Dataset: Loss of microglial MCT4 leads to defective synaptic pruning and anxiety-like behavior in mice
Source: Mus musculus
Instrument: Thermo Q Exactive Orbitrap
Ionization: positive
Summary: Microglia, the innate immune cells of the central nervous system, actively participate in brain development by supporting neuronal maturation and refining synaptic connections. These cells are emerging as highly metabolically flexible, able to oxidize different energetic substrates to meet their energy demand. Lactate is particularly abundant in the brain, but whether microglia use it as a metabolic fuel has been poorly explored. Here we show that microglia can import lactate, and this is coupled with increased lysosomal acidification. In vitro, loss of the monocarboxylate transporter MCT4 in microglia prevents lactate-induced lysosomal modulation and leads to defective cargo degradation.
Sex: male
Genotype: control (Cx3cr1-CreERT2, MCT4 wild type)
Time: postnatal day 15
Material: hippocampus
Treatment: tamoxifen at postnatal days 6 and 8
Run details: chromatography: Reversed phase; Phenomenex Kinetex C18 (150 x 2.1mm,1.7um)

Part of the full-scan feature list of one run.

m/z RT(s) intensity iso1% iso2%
90.008 43 1.8e5 - -
236.972 43 1.7e5 - -
243.074 43 1.4e5 - -
301.996 43 1.2e5 - -
107.070 43 9.0e4 - -
283.019 43 5.1e5 - -
213.983 43 5.0e5 - -
171.149 43 4.2e5 - -
284.134 43 2.8e5 - -
151.036 43 2.3e5 - -
170.961 43 2.0e5 - -
215.980 43 1.8e5 - -
84.058 43 1.7e5 - -
75.064 43 1.1e5 - -
88.076 43 5.6e5 - -
261.037 43 2.2e5 - -
163.956 43 2.1e5 - -
253.008 43 2.1e5 - -
229.907 43 1.7e5 - -
171.006 43 1.2e5 - -
156.984 43 1.2e5 - -
80.948 43 1.1e5 - -
139.503 43 9.2e4 - -
287.933 43 8.6e4 - -
153.034 44 1.3e5 - -
140.523 44 1.2e5 - -
154.996 44 1.1e5 - -
355.983 44 9.1e4 - -
199.975 44 8.0e4 - -
106.539 44 3.2e5 - -
95.031 44 1.4e5 - -
178.991 44 6.4e4 - -
106.520 44 9.1e4 - -
97.969 45 2.4e5 - -
173.079 45 1.5e5 - -
242.525 45 1.4e5 - -
202.485 45 7.5e4 - -
187.058 45 7.2e4 - -
182.993 45 6.7e4 - -
134.040 45 6.0e5 - -
